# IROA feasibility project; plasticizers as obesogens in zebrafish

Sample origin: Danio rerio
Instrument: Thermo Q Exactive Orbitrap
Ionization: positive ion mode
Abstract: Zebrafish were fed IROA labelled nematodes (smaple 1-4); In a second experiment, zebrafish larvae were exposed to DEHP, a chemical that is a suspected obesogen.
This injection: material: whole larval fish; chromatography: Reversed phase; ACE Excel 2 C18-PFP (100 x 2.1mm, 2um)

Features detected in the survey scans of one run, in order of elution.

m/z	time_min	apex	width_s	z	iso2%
150.559	9.86	4.9e4	2	-	-
185.117	9.87	2.3e5	3	1	-
203.127	9.87	2.2e5	2	1	-
82.022	9.87	1.8e5	2	-	-
162.067	9.87	1.7e5	2	2	-
89.507	9.87	1.7e5	3	-	-
171.138	9.89	9.8e4	2	-	-
153.127	9.89	7.3e4	2	-	-
73.532	9.89	7.0e4	4	-	-
82.022	9.90	2.1e5	14	-	-
83.517	9.90	7.4e4	5	-	-
99.014	9.90	6.7e4	4	-	-
381.188	9.92	7.4e4	9	-	-
90.549	9.93	8.4e4	12	-	-
185.023	9.93	1.8e5	89	-	-
442.336	9.94	1.0e5	5	-	-
106.029	9.94	5.3e4	73	-	-
102.008	9.95	1.0e5	5	-	-
90.503	9.95	8.2e4	6	-	-
327.217	9.95	6.7e4	3	1	-
215.070	9.96	1.8e5	2	1	-
263.161	9.96	1.4e5	3	1	-
205.158	9.96	7.0e4	4	1	-
223.169	9.96	2.4e5	4	1	-
102.061	9.96	1.0e5	14	-	-
191.104	9.97	1.9e5	12	1	-
293.076	9.97	1.8e5	2	1	-
186.019	9.97	6.9e4	88	-	-
349.140	9.97	6.2e4	2	1	-
99.014	9.97	6.1e4	9	-	-
222.146	9.98	6.6e4	7	-	-
152.016	9.98	6.6e4	6	-	-
89.507	9.98	1.9e5	6	-	-
83.517	9.98	7.1e4	1	-	-
73.532	9.98	6.1e4	2	-	-
295.151	9.99	5.0e4	2	-	-
149.023	10.00	6.8e4	6	-	-
152.046	10.00	1.8e5	3	-	-
155.023	10.00	8.6e4	3	-	-
140.538	10.00	7.6e4	1	-	-
